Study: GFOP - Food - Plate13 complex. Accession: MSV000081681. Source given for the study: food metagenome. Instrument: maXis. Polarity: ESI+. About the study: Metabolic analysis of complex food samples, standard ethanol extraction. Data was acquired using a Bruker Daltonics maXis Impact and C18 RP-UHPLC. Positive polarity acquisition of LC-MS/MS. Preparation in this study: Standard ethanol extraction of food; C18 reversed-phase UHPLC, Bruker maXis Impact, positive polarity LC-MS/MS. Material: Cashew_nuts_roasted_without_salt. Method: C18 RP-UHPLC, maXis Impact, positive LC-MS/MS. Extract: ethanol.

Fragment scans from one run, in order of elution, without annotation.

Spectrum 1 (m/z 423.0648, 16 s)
>30%: m/z 203.0533,365.1064
10-30%: m/z 185.0431,366.1057
<10%: m/z 204.0562,244.0806

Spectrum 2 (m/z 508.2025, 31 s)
>30%: m/z 120.0804,166.0862
10-30%: m/z 167.0893
<10%: m/z 121.0836,131.0491,149.0599

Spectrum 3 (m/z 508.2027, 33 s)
>30%: m/z 120.0805,166.0861
10-30%: m/z 167.0890
<10%: m/z 121.0832,131.0486,149.0597

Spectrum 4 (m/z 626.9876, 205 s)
>30%: m/z 624.0304
10-30%: m/z 286.1414,623.0305,625.0307
<10%: m/z 116.0721,169.1011,173.0906,287.1468,479.9981,541.0111,542.0162,623.9351

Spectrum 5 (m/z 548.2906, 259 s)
>30%: m/z 120.0798
10-30%: m/z 104.0521,191.1167,237.1354
<10%: m/z 70.0654,121.0805,129.1032,136.0800,175.1090,219.1090,298.1821,308.1664,327.1760,337.2234

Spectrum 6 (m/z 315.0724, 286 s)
>30%: m/z 153.0177
10-30%: m/z 149.0602,154.0219,227.1189,255.1105
<10%: m/z 105.0346,143.0329,241.1116

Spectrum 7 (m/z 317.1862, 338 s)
>30%: m/z 135.0444,201.0558,272.1284
10-30%: m/z 143.0504,171.0444,202.0568
<10%: m/z 105.0332,149.0611,173.0591,273.1303,315.0907

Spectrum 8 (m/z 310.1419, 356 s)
>30%: m/z 310.1421
10-30%: m/z 209.1175

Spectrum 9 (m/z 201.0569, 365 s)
>30%: m/z 115.0542
10-30%: m/z 143.0486,201.0547
<10%: m/z 116.0562,117.0673,144.0542,171.0421

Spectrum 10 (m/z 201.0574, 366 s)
>30%: m/z 115.0539,143.0489
10-30%: m/z 116.0574,201.0548
<10%: m/z 171.0434

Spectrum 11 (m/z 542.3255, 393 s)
>30%: m/z 184.0730
10-30%: m/z 104.1082,481.2354,542.3247
<10%: m/z 185.0752

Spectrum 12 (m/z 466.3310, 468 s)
>30%: m/z 294.3170,312.3257,463.3021
10-30%: m/z 295.3163,466.3316
<10%: m/z 313.3291,392.2926,448.3267,464.2979,464.3340
